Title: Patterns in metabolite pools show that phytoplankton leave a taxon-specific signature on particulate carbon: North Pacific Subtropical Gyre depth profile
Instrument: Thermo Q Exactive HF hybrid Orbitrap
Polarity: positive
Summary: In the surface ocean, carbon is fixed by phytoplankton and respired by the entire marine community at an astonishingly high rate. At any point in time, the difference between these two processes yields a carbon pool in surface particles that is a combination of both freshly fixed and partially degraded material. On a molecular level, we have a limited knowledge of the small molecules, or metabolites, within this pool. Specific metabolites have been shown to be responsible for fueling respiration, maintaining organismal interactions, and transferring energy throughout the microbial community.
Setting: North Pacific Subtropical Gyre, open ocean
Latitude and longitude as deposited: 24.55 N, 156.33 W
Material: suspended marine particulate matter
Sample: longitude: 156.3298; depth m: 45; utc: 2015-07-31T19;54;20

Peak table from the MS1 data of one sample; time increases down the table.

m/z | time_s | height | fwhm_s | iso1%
209.077 | 554 | 7.7e4 | 2 | -
321.243 | 554 | 4.0e4 | 3 | -
95.050 | 555 | 1.5e5 | 1 | -
216.096 | 555 | 5.0e4 | 12 | -
267.563 | 555 | 4.4e4 | 2 | -
209.077 | 556 | 8.0e4 | 4 | -
94.546 | 556 | 1.1e5 | 5 | -
116.053 | 556 | 4.4e4 | 4 | -
281.081 | 556 | 9.5e4 | 3 | -
618.328 | 556 | 5.4e4 | 3 | 44
123.545 | 557 | 8.0e4 | 253 | -
623.283 | 557 | 4.7e4 | 3 | 37
368.243 | 558 | 7.3e4 | 3 | -
373.199 | 558 | 5.2e4 | 3 | -
396.275 | 558 | 5.1e4 | 3 | -
333.206 | 558 | 2.3e5 | 3 | 21
351.217 | 558 | 2.0e5 | 3 | 25
90.009 | 558 | 4.3e4 | 5 | -
447.238 | 559 | 4.1e4 | 4 | -
156.991 | 560 | 1.4e5 | 9 | -
95.050 | 561 | 1.7e5 | 2 | 7
321.243 | 561 | 5.8e4 | 4 | -
419.243 | 561 | 4.5e5 | 3 | 27
209.077 | 561 | 8.3e4 | 68 | -
288.290 | 561 | 8.0e4 | 5 | 20
436.270 | 562 | 1.9e5 | 3 | 30
401.232 | 562 | 8.2e4 | 3 | 26
290.638 | 562 | 5.6e4 | 3 | 29
226.180 | 562 | 4.4e4 | 3 | -
95.050 | 564 | 1.3e5 | 6 | -
216.096 | 564 | 5.0e4 | 6 | -
243.196 | 564 | 4.3e4 | 3 | -
94.546 | 564 | 1.1e5 | 14 | -
156.991 | 564 | 1.4e5 | 4 | -
452.322 | 565 | 4.5e4 | 4 | -
136.062 | 567 | 3.4e5 | 4 | -
301.180 | 568 | 5.3e4 | 3 | -
288.290 | 568 | 2.7e5 | 3 | 18
95.050 | 568 | 1.7e5 | 3 | -
141.047 | 568 | 8.9e4 | 2 | -
127.039 | 568 | 6.6e4 | 2 | -
216.094 | 568 | 4.5e4 | 28 | -
244.264 | 569 | 4.0e4 | 3 | -
290.638 | 569 | 5.2e5 | 3 | 31
355.227 | 569 | 4.1e5 | 3 | 24
401.232 | 569 | 2.1e5 | 3 | 31
298.625 | 569 | 2.0e5 | 3 | 33
327.232 | 569 | 1.8e5 | 3 | 21
442.259 | 569 | 1.7e5 | 3 | 29
311.152 | 569 | 1.5e5 | 3 | 35
544.222 | 569 | 6.5e4 | 3 | 30
282.650 | 569 | 6.1e4 | 3 | 36
436.270 | 569 | 4.7e4 | 5 | -
854.506 | 569 | 4.1e4 | 2 | -
373.238 | 569 | 1.4e5 | 3 | 21
278.111 | 569 | 7.1e4 | 3 | 30
270.125 | 569 | 5.1e4 | 3 | 35
156.991 | 570 | 1.4e5 | 4 | -
321.243 | 570 | 4.1e4 | 3 | -
239.128 | 571 | 3.1e5 | 3 | 15
317.172 | 571 | 7.1e4 | 3 | -
340.248 | 571 | 6.1e4 | 3 | -
221.117 | 571 | 4.2e4 | 3 | -
295.191 | 571 | 1.5e5 | 3 | 15
301.199 | 571 | 5.2e4 | 3 | -
131.035 | 572 | 1.1e5 | 41 | -
417.227 | 573 | 8.0e4 | 3 | 31
434.254 | 573 | 5.3e4 | 3 | -
308.280 | 573 | 4.0e4 | 9 | -
156.991 | 574 | 1.4e5 | 10 | -
352.306 | 574 | 5.5e4 | 8 | 24
231.116 | 574 | 5.6e4 | 2 | -
111.044 | 574 | 2.9e5 | 2 | -
141.047 | 574 | 2.8e5 | 2 | -
126.055 | 574 | 1.1e5 | 2 | -
110.060 | 574 | 8.9e4 | 1 | -
96.045 | 574 | 8.3e4 | 1 | -
105.043 | 574 | 8.1e4 | 1 | -
99.045 | 574 | 6.8e4 | 2 | -
145.050 | 574 | 5.1e4 | 1 | -
213.018 | 574 | 5.0e4 | 2 | -
98.061 | 574 | 5.0e4 | 1 | -
94.547 | 575 | 1.1e5 | 19 | -
291.253 | 575 | 4.2e4 | 9 | -
311.240 | 575 | 6.3e4 | 7 | -
223.064 | 575 | 5.2e4 | 4 | -
95.050 | 576 | 1.2e5 | 4 | -
188.563 | 576 | 1.1e5 | 20 | -
297.243 | 576 | 5.1e4 | 4 | -
322.259 | 576 | 1.1e5 | 6 | 17
327.214 | 576 | 9.5e4 | 6 | 20
350.290 | 576 | 8.2e4 | 5 | 23
305.232 | 576 | 7.9e4 | 6 | 22
442.259 | 577 | 4.0e4 | 3 | -
419.243 | 577 | 3.8e5 | 3 | 27
436.270 | 577 | 2.6e5 | 3 | 27
288.290 | 577 | 2.3e5 | 3 | 20
290.638 | 577 | 1.2e5 | 3 | 38
401.232 | 577 | 1.2e5 | 3 | 28
373.238 | 577 | 8.7e4 | 3 | 23
251.164 | 577 | 2.4e5 | 3 | 14
270.125 | 577 | 4.5e4 | 3 | -
371.241 | 578 | 1.0e5 | 6 | 21
366.285 | 578 | 8.6e4 | 7 | 19
556.370 | 578 | 6.6e4 | 4 | 26
349.259 | 578 | 4.3e4 | 5 | -
387.217 | 578 | 4.0e4 | 4 | -
216.096 | 578 | 4.9e4 | 29 | -
410.311 | 578 | 4.0e4 | 6 | -
257.154 | 580 | 6.0e4 | 3 | -
293.211 | 581 | 9.8e4 | 3 | 18
275.164 | 581 | 8.7e4 | 3 | -
273.185 | 581 | 4.5e4 | 3 | -
94.546 | 582 | 1.1e5 | 7 | -
111.024 | 583 | 3.9e4 | 157 | -
325.201 | 584 | 4.5e4 | 4 | -
335.222 | 584 | 4.0e4 | 4 | -
321.131 | 585 | 1.3e5 | 3 | 27
149.060 | 585 | 7.6e4 | 4 | -
337.105 | 585 | 7.4e4 | 4 | 19
308.280 | 585 | 4.9e4 | 3 | -
224.012 | 587 | 4.5e5 | 269 | -
95.050 | 587 | 2.2e5 | 10 | 5
251.164 | 587 | 1.1e5 | 1 | -
293.211 | 587 | 9.8e4 | 3 | 20
315.196 | 587 | 6.2e4 | 3 | -
474.210 | 587 | 4.6e4 | 5 | -
156.991 | 588 | 1.3e5 | 7 | -
147.031 | 588 | 8.4e4 | 367 | -
433.259 | 589 | 6.0e4 | 3 | -
136.062 | 589 | 5.2e5 | 1 | -
141.047 | 589 | 1.4e5 | 1 | -
127.039 | 589 | 1.2e5 | 1 | -
105.043 | 589 | 5.0e4 | 1 | -
295.191 | 589 | 6.1e4 | 3 | -
291.253 | 590 | 5.2e4 | 3 | -
313.235 | 590 | 5.0e4 | 3 | -
308.280 | 590 | 5.4e4 | 3 | -
299.034 | 590 | 4.6e4 | 3 | -
289.180 | 592 | 6.8e4 | 3 | 21
204.138 | 592 | 6.3e4 | 4 | -
123.551 | 592 | 6.9e4 | 217 | -
156.991 | 593 | 1.3e5 | 4 | -
197.017 | 593 | 3.9e4 | 330 | -
200.201 | 594 | 5.6e4 | 4 | -
431.243 | 595 | 3.9e4 | 6 | -
136.062 | 596 | 5.4e5 | 2 | -
127.039 | 596 | 2.5e5 | 1 | -
95.050 | 596 | 1.8e5 | 11 | -
141.047 | 596 | 1.4e5 | 1 | -
126.055 | 596 | 4.2e4 | 2 | -
188.563 | 597 | 1.1e5 | 14 | -
156.991 | 597 | 1.3e5 | 10 | -
295.190 | 598 | 2.9e5 | 3 | 22
372.275 | 598 | 1.8e5 | 3 | 22
195.020 | 598 | 1.5e5 | 388 | -
94.546 | 598 | 1.3e5 | 24 | -
277.180 | 598 | 1.2e5 | 3 | 19
327.217 | 598 | 9.1e4 | 3 | 22
349.199 | 598 | 6.9e4 | 3 | -
216.094 | 599 | 4.6e4 | 39 | -
419.243 | 599 | 4.3e4 | 3 | -
274.035 | 599 | 7.2e4 | 4 | -
165.983 | 601 | 7.6e4 | 657 | -
315.196 | 602 | 3.6e5 | 3 | 20
614.411 | 602 | 5.9e4 | 5 | 30
291.196 | 602 | 5.0e4 | 3 | -
401.232 | 603 | 1.3e5 | 3 | 31
216.096 | 603 | 5.1e4 | 37 | -
277.133 | 603 | 4.7e4 | 3 | -
297.646 | 603 | 7.9e4 | 3 | 46
305.632 | 603 | 6.0e4 | 3 | 24
373.238 | 603 | 5.1e4 | 3 | -
455.241 | 603 | 3.9e4 | 3 | -
178.991 | 604 | 8.5e4 | 588 | -
95.050 | 604 | 1.4e5 | 6 | -
127.039 | 604 | 1.2e5 | 1 | -
279.159 | 604 | 1.1e5 | 4 | 17
199.988 | 605 | 6.5e5 | 6 | -
156.991 | 605 | 1.3e5 | 9 | -
136.062 | 606 | 5.3e5 | 3 | 5
141.047 | 606 | 1.6e5 | 1 | -
111.044 | 606 | 4.4e4 | 1 | -
269.211 | 607 | 1.7e5 | 3 | 16
255.232 | 608 | 4.6e4 | 6 | -
141.047 | 610 | 1.2e5 | 2 | -
376.244 | 610 | 4.4e4 | 3 | -
259.165 | 610 | 5.9e4 | 3 | -
398.226 | 610 | 5.5e4 | 3 | -
450.286 | 612 | 7.4e4 | 3 | 30
214.253 | 612 | 7.1e4 | 3 | -
355.227 | 612 | 4.1e4 | 3 | -
307.227 | 613 | 2.2e5 | 3 | 20
370.296 | 613 | 1.8e5 | 3 | 22
347.220 | 613 | 1.0e5 | 3 | 19
289.216 | 613 | 4.4e4 | 3 | -
199.988 | 614 | 6.4e5 | 7 | -
277.180 | 615 | 3.9e5 | 3 | 18
221.117 | 615 | 6.3e4 | 3 | -
285.119 | 616 | 4.6e4 | 3 | -
188.564 | 616 | 8.1e4 | 8 | -
415.248 | 616 | 6.6e4 | 3 | 37
297.646 | 616 | 4.6e4 | 3 | 41
399.251 | 618 | 2.5e5 | 3 | 23
297.058 | 619 | 1.5e5 | 4 | 13
327.251 | 619 | 1.7e5 | 3 | 18
130.035 | 619 | 1.1e5 | 342 | -
116.053 | 619 | 6.6e4 | 4 | -
350.327 | 619 | 4.8e4 | 3 | -
322.295 | 619 | 1.9e5 | 3 | 21
261.243 | 619 | 1.6e5 | 3 | 17
305.269 | 619 | 1.6e5 | 3 | 18
307.227 | 619 | 1.3e5 | 4 | -
283.224 | 619 | 9.1e4 | 3 | 15
311.277 | 619 | 5.4e4 | 3 | -
278.269 | 619 | 5.4e4 | 3 | -
267.251 | 620 | 6.5e4 | 3 | -
366.322 | 620 | 4.4e4 | 3 | -
199.988 | 620 | 6.1e5 | 5 | -
163.075 | 620 | 6.5e4 | 4 | -
365.136 | 620 | 5.7e4 | 3 | -
343.154 | 620 | 4.1e4 | 4 | -
349.162 | 621 | 1.1e5 | 3 | 19
306.248 | 622 | 4.0e4 | 4 | -
141.047 | 623 | 1.2e5 | 2 | -
127.039 | 623 | 8.7e4 | 4 | -
293.175 | 623 | 1.3e5 | 2 | -
95.050 | 623 | 1.7e5 | 16 | -
271.227 | 624 | 1.5e5 | 4 | 15
672.454 | 624 | 5.3e4 | 4 | 33
433.259 | 625 | 7.6e4 | 3 | 23
450.286 | 625 | 6.0e4 | 3 | 27
415.248 | 625 | 5.8e4 | 2 | 23
199.988 | 626 | 6.0e5 | 10 | -
90.009 | 626 | 4.0e4 | 4 | -
219.174 | 627 | 2.0e5 | 5 | 16
249.185 | 628 | 3.4e5 | 3 | 17
243.288 | 628 | 3.0e5 | 20 | -
321.243 | 630 | 5.1e5 | 3 | 20
110.521 | 631 | 2.3e5 | 364 | -
194.022 | 631 | 1.1e5 | 387 | -
380.301 | 631 | 4.2e4 | 8 | -
95.050 | 631 | 1.1e5 | 6 | -
188.564 | 631 | 1.1e5 | 16 | -
109.023 | 632 | 6.6e5 | 516 | -
199.988 | 632 | 5.8e5 | 2 | -
317.211 | 633 | 5.4e4 | 3 | -
141.047 | 633 | 8.1e4 | 4 | -
231.116 | 633 | 4.3e4 | 2 | -
327.078 | 634 | 3.0e5 | 3 | 17
372.136 | 634 | 6.1e4 | 2 | -
341.230 | 634 | 5.0e4 | 7 | -
336.275 | 634 | 6.0e4 | 8 | -
424.363 | 635 | 5.2e4 | 3 | -
380.337 | 636 | 5.4e4 | 3 | -
127.039 | 636 | 7.4e4 | 1 | -
321.243 | 637 | 3.2e5 | 3 | 22
188.563 | 637 | 8.5e4 | 11 | -
156.991 | 638 | 1.3e5 | 34 | -
199.988 | 638 | 5.8e5 | 5 | -
388.244 | 638 | 4.8e4 | 3 | -
349.162 | 640 | 5.7e5 | 7 | 21
163.075 | 640 | 3.6e5 | 7 | 11
365.136 | 640 | 3.2e5 | 7 | 21
343.154 | 640 | 2.6e5 | 7 | 22
388.212 | 640 | 1.9e5 | 6 | 21
360.181 | 640 | 1.6e5 | 7 | 21
105.034 | 641 | 5.9e4 | 7 | -
348.161 | 641 | 4.6e4 | 7 | -
216.096 | 641 | 4.3e4 | 3 | -
279.159 | 642 | 4.5e5 | 6 | 17
277.180 | 642 | 4.2e4 | 4 | -
730.495 | 643 | 4.9e4 | 5 | 38
336.311 | 645 | 6.5e4 | 3 | 18
319.284 | 645 | 5.1e4 | 3 | -
199.988 | 645 | 5.2e5 | 3 | -
341.266 | 645 | 6.2e4 | 3 | 21
127.039 | 646 | 6.2e4 | 1 | -
275.258 | 647 | 5.9e4 | 3 | -
389.112 | 653 | 4.2e4 | 3 | -
199.988 | 654 | 5.0e5 | 2 | -
216.096 | 655 | 4.5e4 | 14 | -
256.264 | 655 | 4.4e4 | 4 | -
526.432 | 656 | 4.2e4 | 4 | -
199.988 | 656 | 5.2e5 | 4 | -
156.991 | 656 | 1.2e5 | 29 | -
219.174 | 656 | 6.0e4 | 5 | -
319.152 | 657 | 1.4e5 | 3 | 25
283.263 | 657 | 4.0e4 | 4 | -
149.023 | 657 | 4.9e5 | 4 | 8
358.201 | 657 | 2.8e5 | 3 | 25
91.055 | 657 | 2.4e5 | 3 | 9
335.125 | 657 | 1.6e5 | 3 | 21
190.050 | 657 | 1.5e5 | 4 | 11
482.406 | 657 | 1.1e5 | 4 | 29
205.086 | 657 | 6.0e4 | 3 | -
443.335 | 658 | 8.9e4 | 4 | 26
438.379 | 658 | 2.0e5 | 4 | 23
110.519 | 659 | 1.5e5 | 463 | -
297.243 | 659 | 3.9e4 | 6 | -
399.308 | 659 | 8.9e4 | 4 | 26
422.384 | 659 | 4.8e4 | 3 | -
394.353 | 660 | 3.1e5 | 4 | 26
377.326 | 660 | 1.1e5 | 3 | 23
350.327 | 660 | 1.5e5 | 4 | 25
199.988 | 660 | 5.3e5 | 5 | -
355.282 | 660 | 1.3e5 | 4 | 18
788.537 | 660 | 5.2e4 | 5 | 47
339.308 | 660 | 4.8e4 | 4 | -
519.220 | 661 | 5.9e4 | 5 | 28
333.300 | 661 | 4.2e4 | 3 | -
378.358 | 661 | 3.9e4 | 3 | -
141.047 | 661 | 5.1e4 | 1 | -
554.257 | 662 | 4.0e4 | 5 | -
115.059 | 662 | 4.6e4 | 61 | -
123.046 | 665 | 1.5e5 | 33 | -
237.020 | 666 | 4.4e4 | 365 | -
188.564 | 666 | 7.8e4 | 21 | -
197.020 | 667 | 1.1e5 | 405 | -
188.564 | 667 | 7.8e4 | 25 | -
174.128 | 667 | 4.4e4 | 662 | -
194.118 | 667 | 4.9e5 | 702 | -
216.094 | 667 | 4.3e4 | 22 | -
143.060 | 668 | 2.4e5 | 353 | -
349.274 | 672 | 9.4e4 | 3 | -
216.096 | 672 | 5.7e4 | 28 | -
115.059 | 673 | 4.9e4 | 8 | -
299.258 | 674 | 7.5e4 | 8 | 19
199.988 | 675 | 4.9e5 | 9 | -
846.579 | 675 | 4.2e4 | 5 | 54
540.448 | 676 | 3.9e4 | 4 | 31
224.989 | 677 | 3.9e4 | 587 | -
496.421 | 678 | 1.3e5 | 4 | 30
156.991 | 678 | 1.1e5 | 5 | -
452.395 | 679 | 2.2e5 | 4 | -
457.350 | 679 | 1.0e5 | 4 | 32
435.368 | 679 | 5.4e4 | 4 | -
115.059 | 680 | 4.5e4 | 7 | -
453.398 | 680 | 6.2e4 | 4 | -
391.342 | 682 | 8.7e4 | 4 | 28
408.369 | 682 | 3.0e5 | 4 | 23
413.324 | 682 | 9.6e4 | 4 | 26
436.400 | 682 | 4.3e4 | 4 | 24
364.342 | 683 | 7.9e4 | 4 | 22
369.298 | 683 | 6.9e4 | 4 | 25
156.991 | 683 | 1.0e5 | 16 | -
199.988 | 685 | 4.7e5 | 118 | -
216.094 | 685 | 4.3e4 | 13 | -
115.060 | 687 | 4.2e4 | 13 | -
554.427 | 691 | 4.6e4 | 10 | 31
510.401 | 693 | 5.7e4 | 10 | 27
115.059 | 693 | 4.4e4 | 3 | -
109.524 | 694 | 5.6e4 | 3 | -
115.059 | 694 | 5.2e4 | 6 | -
216.096 | 696 | 4.7e4 | 24 | -
466.374 | 697 | 4.9e4 | 11 | 27
336.326 | 698 | 4.4e4 | 3 | -
115.059 | 699 | 5.1e4 | 12 | -
231.116 | 699 | 6.4e4 | 1 | -
180.159 | 699 | 5.1e4 | 1 | -
127.039 | 699 | 4.4e4 | 2 | -
123.046 | 700 | 1.3e5 | 32 | -
156.991 | 700 | 1.1e5 | 5 | -
422.348 | 701 | 5.5e4 | 11 | 33
256.264 | 703 | 1.6e5 | 3 | 22
317.314 | 703 | 6.8e4 | 3 | 25
214.983 | 703 | 4.3e4 | 156 | -
284.295 | 703 | 7.5e4 | 3 | 20
156.991 | 703 | 1.0e5 | 27 | -
378.322 | 705 | 4.4e4 | 10 | -
476.279 | 707 | 1.3e5 | 6 | 27
312.677 | 707 | 6.6e4 | 281 | -
504.311 | 707 | 6.6e4 | 6 | 26
441.242 | 707 | 1.1e5 | 6 | -
284.331 | 707 | 7.0e4 | 4 | 19
459.253 | 707 | 5.3e4 | 6 | 24
481.235 | 708 | 4.0e4 | 6 | -
480.157 | 709 | 4.6e4 | 3 | -
131.035 | 711 | 1.6e5 | 295 | -
223.988 | 714 | 3.3e5 | 715 | -
519.370 | 714 | 6.3e4 | 4 | 57
409.314 | 715 | 5.0e5 | 3 | 21
425.288 | 715 | 3.4e5 | 3 | 25
420.332 | 715 | 2.1e5 | 3 | 25
403.306 | 715 | 1.1e5 | 3 | 27
171.138 | 715 | 9.4e4 | 3 | 12
115.059 | 717 | 5.5e4 | 3 | -
270.316 | 718 | 5.4e4 | 4 | 22
129.536 | 719 | 8.3e4 | 296 | -
130.522 | 720 | 1.1e5 | 337 | -
115.059 | 723 | 4.6e4 | 9 | -
548.390 | 725 | 8.3e4 | 5 | 67
115.059 | 725 | 4.6e4 | 7 | -
609.340 | 728 | 6.0e4 | 5 | 34
593.367 | 728 | 9.9e4 | 5 | 40
604.385 | 728 | 9.1e4 | 5 | 35
115.060 | 728 | 4.8e4 | 7 | -
156.991 | 729 | 8.7e4 | 4 | -
356.316 | 730 | 4.0e4 | 3 | -
430.390 | 732 | 3.9e4 | 3 | 29
